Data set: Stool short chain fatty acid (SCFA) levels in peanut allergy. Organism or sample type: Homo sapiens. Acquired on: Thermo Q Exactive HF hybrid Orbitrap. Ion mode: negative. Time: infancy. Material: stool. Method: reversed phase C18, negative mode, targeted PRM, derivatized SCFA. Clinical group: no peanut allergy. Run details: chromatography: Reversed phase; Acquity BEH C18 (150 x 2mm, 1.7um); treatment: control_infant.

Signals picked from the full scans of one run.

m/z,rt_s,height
174.9973,367,2.1e4
235.9909,367,1.2e4
246.0752,367,1.0e4
488.8952,367,7.0e3
181.0160,367,1.1e4
301.9348,367,1.0e4
323.9098,367,6.7e3
243.0114,367,6.5e3
290.8740,367,5.5e3
226.9008,367,4.8e3
421.1352,368,2.2e4
280.9387,368,5.8e3
204.9367,368,5.0e3
159.8862,368,5.5e3
356.8313,368,1.3e4
324.0844,368,7.0e3
163.0394,368,6.4e3
237.9563,368,5.9e3
303.9326,368,5.6e3
339.9090,369,9.7e3
180.8128,369,8.4e3
423.8437,369,5.8e3
300.9860,369,5.6e3
390.8927,369,5.5e3
298.8750,369,5.0e3
296.0892,369,8.6e3
355.8559,369,6.7e3
267.8484,369,6.6e3
199.0973,369,5.9e3
235.9626,369,5.0e3
193.9264,369,5.0e3
193.0503,369,4.8e3
174.9148,369,2.4e4
446.1614,369,1.0e4
357.1213,369,5.3e3
222.9063,369,5.1e3
263.1504,370,8.9e3
180.8128,370,8.3e3
155.0172,370,7.5e3
237.9078,370,5.5e3
215.0098,370,2.8e4
325.8628,370,8.2e3
171.0195,370,7.2e3
207.8777,370,6.7e3
220.9129,370,6.2e3
161.8935,370,5.0e3
199.8993,370,1.0e4
234.1582,370,8.0e3
289.8908,370,5.4e3
172.8675,370,5.4e3
354.8964,371,6.1e3
215.0098,371,2.7e4
344.1106,371,2.5e4
241.1025,371,1.3e4
206.0570,371,8.6e3
377.8446,371,5.0e3
406.0924,371,8.0e3
291.8656,371,5.3e3
155.0707,371,5.0e3
197.0429,371,4.9e3
389.1024,372,1.0e4
261.8928,372,6.8e3
264.9098,372,6.2e3
196.9436,372,5.3e3
475.8607,372,5.0e3
423.0087,372,9.4e3
384.1105,372,5.6e3
295.0511,372,1.4e4
275.9066,372,1.3e4
290.8740,372,6.4e3
156.9151,372,6.3e3
332.9327,372,4.8e3
238.0835,373,1.8e4
277.9146,373,1.4e4
250.8844,373,5.1e3
344.9798,373,5.8e3
162.9819,373,5.3e3
276.9802,373,5.2e3
401.8834,373,5.1e3
174.9966,374,2.4e4
258.0660,374,1.7e4
235.9904,374,1.4e4
207.9841,374,7.3e3
243.0108,374,7.2e3
348.9651,374,6.5e3
244.8884,374,4.9e3
371.0616,374,1.1e4
160.8414,374,8.3e3
387.0269,374,7.1e3
295.9058,374,6.4e3
199.8993,374,1.3e4
391.9626,374,1.2e4
181.0159,374,1.2e4
168.9056,374,7.3e3
295.8822,374,6.9e3
187.8884,374,6.3e3
434.8734,374,5.7e3
222.9157,374,5.0e3
282.8802,374,4.9e3
265.8514,374,9.8e3
381.9338,374,9.0e3
401.9914,374,7.2e3
383.9310,374,6.2e3
174.9335,374,5.5e3
196.9436,374,5.3e3
354.9675,375,2.6e4
356.9654,375,1.9e4
327.9745,375,1.8e4
207.8366,375,1.6e4
293.0454,375,9.7e3
210.9370,375,8.0e3
168.9197,375,7.4e3
357.9548,375,6.3e3
272.9447,375,5.9e3
270.9490,375,5.8e3
340.0792,375,5.3e3
348.8599,375,5.1e3
166.0138,375,6.6e3
323.9388,375,6.0e3
287.9131,375,4.9e3
180.8123,375,8.1e3
468.8980,375,5.7e3
377.8678,375,5.4e3
224.8830,375,5.0e3
250.1452,375,1.3e4
199.8990,375,1.0e4
458.8627,376,7.8e3
199.0973,376,5.9e3
291.8657,376,5.3e3
339.9123,377,9.4e3
290.9496,377,6.0e3
356.9247,377,5.9e3
276.9227,377,6.3e3
177.9517,377,6.1e3
186.9336,377,5.8e3
174.9140,377,2.4e4
298.1050,377,7.6e3
240.9250,377,5.5e3
235.9626,377,5.4e3
158.8924,377,5.3e3
250.8844,377,5.0e3
303.9326,377,4.9e3
271.9023,377,4.8e3
188.8872,377,6.6e3
481.8776,377,5.3e3
182.8996,378,8.5e3
315.8644,378,5.6e3
152.9247,378,8.5e3
261.1348,378,8.2e3
166.0132,378,5.1e3
423.8437,378,5.0e3
174.9968,378,2.1e4
199.8992,378,1.2e4
322.1526,378,8.5e3
336.1686,378,6.2e3
284.1418,379,1.5e4
323.1002,379,6.2e3
222.9617,379,9.2e3
287.0791,379,9.2e3
288.9151,379,5.2e3
222.9158,379,5.2e3
174.9143,379,2.3e4
235.8612,379,1.2e4
354.9579,379,1.0e4
392.8704,379,5.9e3
249.9051,379,5.5e3
226.9007,379,5.3e3
252.0992,380,1.1e4
170.8704,380,1.1e4
296.0893,380,7.8e3
178.9936,380,6.3e3
355.8939,380,6.0e3
284.9324,380,5.6e3
259.9197,380,6.0e3
369.9224,380,5.6e3
159.8861,380,5.5e3
482.8782,380,5.1e3
467.1932,380,4.9e3
343.1056,380,1.3e4
166.9427,380,6.1e3
168.9056,380,5.4e3
228.9942,380,5.2e3
214.9485,380,5.4e3
240.9249,380,4.9e3
174.9968,381,2.3e4
282.0737,381,1.4e4
193.9319,381,6.1e3
227.9668,381,6.1e3
207.9841,381,6.1e3
155.0706,381,5.1e3
235.9902,381,1.3e4
355.0112,381,8.9e3
198.9223,381,5.8e3
278.0787,381,6.3e3
291.8655,381,5.5e3
377.8445,381,5.3e3
199.8992,382,9.6e3
320.0894,382,8.8e3
222.8859,382,7.2e3
282.8802,382,6.5e3
222.9062,382,6.3e3
276.9802,382,5.2e3
280.9387,382,5.1e3
283.9297,382,5.0e3
180.8126,382,7.4e3
204.9367,382,5.9e3
475.8606,382,5.1e3
228.9636,382,7.5e3
174.9153,382,2.0e4
235.8632,382,1.2e4
266.0788,383,1.3e4
324.9087,383,5.5e3
337.1161,383,5.0e3
252.0265,383,9.9e3
356.9415,383,7.2e3
356.9247,383,5.4e3
197.0429,383,4.8e3
171.0195,383,8.2e3
165.0187,383,7.5e3
289.8907,383,5.9e3
174.9965,384,2.3e4
460.1772,384,6.2e3
288.9013,384,4.8e3
270.9489,384,5.9e3
401.8833,384,5.0e3
237.9562,384,4.9e3
181.0158,384,1.1e4
339.0741,384,7.2e3
235.9626,384,5.3e3
156.9151,384,4.8e3
199.8991,385,1.0e4
475.8605,385,5.2e3
308.9076,385,5.8e3
169.0864,385,5.5e3
182.9210,386,2.5e4
288.9150,386,5.5e3
492.8066,386,5.3e3
174.0016,386,9.8e3
298.1048,386,5.8e3
231.9556,386,5.3e3
235.8613,386,1.3e4
242.8761,386,6.7e3
334.8811,386,6.4e3
183.9127,386,5.9e3
300.9197,386,5.7e3
290.9496,386,4.9e3
360.0457,386,7.7e3
293.8854,387,1.8e4
410.0673,387,8.6e3
172.8674,387,6.2e3
295.8822,387,5.6e3
179.0344,387,4.8e3
272.9547,387,7.6e3
232.7640,387,5.0e3
337.8947,387,4.9e3
199.8991,388,1.0e4
384.8631,388,6.0e3
348.8598,388,4.8e3
338.1001,388,6.9e3
411.8555,388,7.1e3
187.8732,388,6.6e3
160.9148,388,5.7e3
327.0588,389,2.2e4
332.0507,389,1.2e4
220.0727,389,7.6e3
362.9517,389,6.6e3
360.9540,389,1.0e4
180.8123,389,8.2e3
323.9387,389,5.3e3
282.8802,389,5.3e3
410.8132,389,5.1e3
363.9598,389,4.9e3
163.0394,389,4.9e3
415.8675,389,7.4e3
361.9621,389,7.1e3
324.9431,389,6.3e3
376.1159,389,6.2e3
345.8648,389,5.4e3
272.9446,389,5.1e3
156.9151,390,5.1e3
174.9965,390,2.4e4
235.9904,390,1.4e4
181.0158,390,1.2e4
243.0105,390,6.7e3
468.8976,390,6.4e3
354.8964,390,5.8e3
421.8430,390,5.6e3
153.9812,390,5.2e3
416.8477,390,6.5e3
422.9457,390,5.5e3
182.9211,390,2.6e4
199.8992,390,1.0e4
323.1003,390,7.3e3
390.8926,391,5.9e3
433.8375,391,5.1e3
249.0304,391,5.0e3
377.8444,391,4.9e3
340.0904,391,7.2e3
289.8907,391,5.1e3
207.0510,391,5.0e3
283.9298,391,5.0e3
255.9512,392,1.5e4
315.0953,392,8.3e3
155.8734,392,5.3e3
277.0947,392,4.9e3
180.8129,392,7.3e3
342.8254,392,5.8e3
441.8934,392,5.0e3
206.0570,392,1.7e4
346.1051,392,1.5e4
272.9446,392,5.0e3
287.9132,392,5.0e3
365.9028,392,4.8e3
266.0788,393,1.2e4
481.8776,393,6.2e3
199.8992,393,1.1e4
336.0415,393,7.0e3
303.9504,393,4.9e3
369.9225,393,4.8e3
278.0787,393,6.8e3
179.0345,393,6.3e3
354.8963,393,5.9e3
256.9375,393,5.0e3
155.0706,393,4.9e3
174.9141,394,2.4e4
180.9291,394,1.2e4
290.9496,394,5.1e3
363.8893,394,5.0e3
248.8913,394,4.9e3
274.9607,395,6.4e3
226.8997,395,5.9e3
344.9797,395,5.7e3
166.0137,395,4.8e3
199.8991,395,1.4e4
228.9942,395,6.0e3
280.0079,396,5.0e3
382.9121,396,4.9e3
186.9336,396,5.7e3
365.8899,396,1.0e4
337.1161,396,1.2e4
194.9664,396,5.6e3
263.8898,396,5.1e3
207.9759,397,7.0e3
168.9055,397,6.7e3
174.9967,397,2.3e4
235.9907,397,1.3e4
181.0160,397,1.1e4
187.9341,397,7.1e3
377.8446,397,5.1e3
199.8991,397,1.1e4
249.0308,397,4.8e3
380.9236,397,6.3e3
411.8555,397,5.6e3
263.1504,397,5.5e3
164.8949,397,5.1e3
212.0200,398,2.8e4
180.8129,398,7.3e3
234.9344,398,7.3e3
267.8873,398,6.8e3
377.8582,398,5.3e3
294.8855,398,1.2e4
223.9021,398,9.1e3
445.1911,398,2.0e4
280.0943,398,1.0e4
199.8988,398,9.9e3
209.8336,398,5.0e3
400.9101,399,8.3e3
237.9247,399,7.9e3
468.8978,399,5.7e3
211.0462,399,1.1e4
229.9374,399,8.2e3
366.8881,399,7.0e3
348.8598,399,5.7e3
174.9139,399,2.2e4
250.9650,399,1.3e4
235.8609,399,1.3e4
180.9290,399,1.1e4
255.0110,399,9.7e3
242.8759,399,6.0e3
196.9435,399,4.9e3
309.9639,400,2.3e4
252.0992,400,9.0e3
299.9351,400,8.4e3
377.9514,400,7.9e3
163.0394,400,6.4e3
215.0098,400,2.8e4
182.9211,400,2.5e4
198.9224,400,6.8e3
188.8872,400,6.0e3
318.8754,400,5.5e3
166.0138,400,5.3e3
156.9151,400,5.3e3
280.9386,400,4.9e3
299.1156,400,4.8e3
334.8812,401,6.3e3
316.8972,401,6.0e3
271.0506,401,5.7e3
384.8632,401,5.3e3
220.9129,401,6.3e3
315.8644,401,5.3e3
